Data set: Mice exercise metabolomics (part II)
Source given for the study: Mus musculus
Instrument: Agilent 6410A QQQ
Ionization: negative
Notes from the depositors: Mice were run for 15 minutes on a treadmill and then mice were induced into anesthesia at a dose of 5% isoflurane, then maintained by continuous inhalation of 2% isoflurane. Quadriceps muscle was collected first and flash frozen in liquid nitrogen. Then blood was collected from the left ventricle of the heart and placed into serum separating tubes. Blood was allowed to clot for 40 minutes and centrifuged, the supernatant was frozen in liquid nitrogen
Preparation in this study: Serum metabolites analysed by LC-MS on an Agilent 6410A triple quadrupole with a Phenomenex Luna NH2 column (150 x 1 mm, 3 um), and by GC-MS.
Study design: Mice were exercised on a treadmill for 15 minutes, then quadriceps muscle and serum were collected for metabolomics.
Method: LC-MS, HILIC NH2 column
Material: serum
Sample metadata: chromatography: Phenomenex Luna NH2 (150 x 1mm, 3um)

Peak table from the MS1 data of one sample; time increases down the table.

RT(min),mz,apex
28.70,314.906,1.1e3
28.70,274.055,9.4e2
28.70,155.950,7.9e2
28.70,211.935,7.0e2
28.74,174.063,7.2e2
28.74,275.111,7.1e2
28.75,115.080,1.8e3
28.75,196.907,1.2e3
28.75,280.989,9.0e2
28.75,494.972,7.7e2
28.77,329.924,7.0e2
28.79,197.810,1.9e3
28.79,332.919,1.2e3
28.79,263.062,1.0e3
28.80,59.018,7.1e2
28.82,248.050,1.4e3
28.82,259.924,9.1e2
28.84,290.907,6.9e2
28.84,211.939,6.9e2
28.85,208.078,1.5e3
28.85,162.842,8.8e2
28.85,160.846,8.6e2
28.85,338.902,7.0e2
28.85,271.087,6.8e2
28.87,134.898,2.2e3
28.87,199.173,1.4e3
28.87,255.827,9.5e2
28.87,121.032,9.0e2
28.87,394.978,8.5e2
28.87,273.887,7.7e2
28.87,233.046,7.5e2
28.87,297.830,6.6e2
28.89,234.005,8.0e2
28.89,180.995,7.1e2
28.90,214.917,1.5e3
28.90,257.928,1.2e3
28.90,136.894,8.3e2
28.92,263.060,8.9e2
28.95,271.161,1.2e3
28.95,487.284,8.6e2
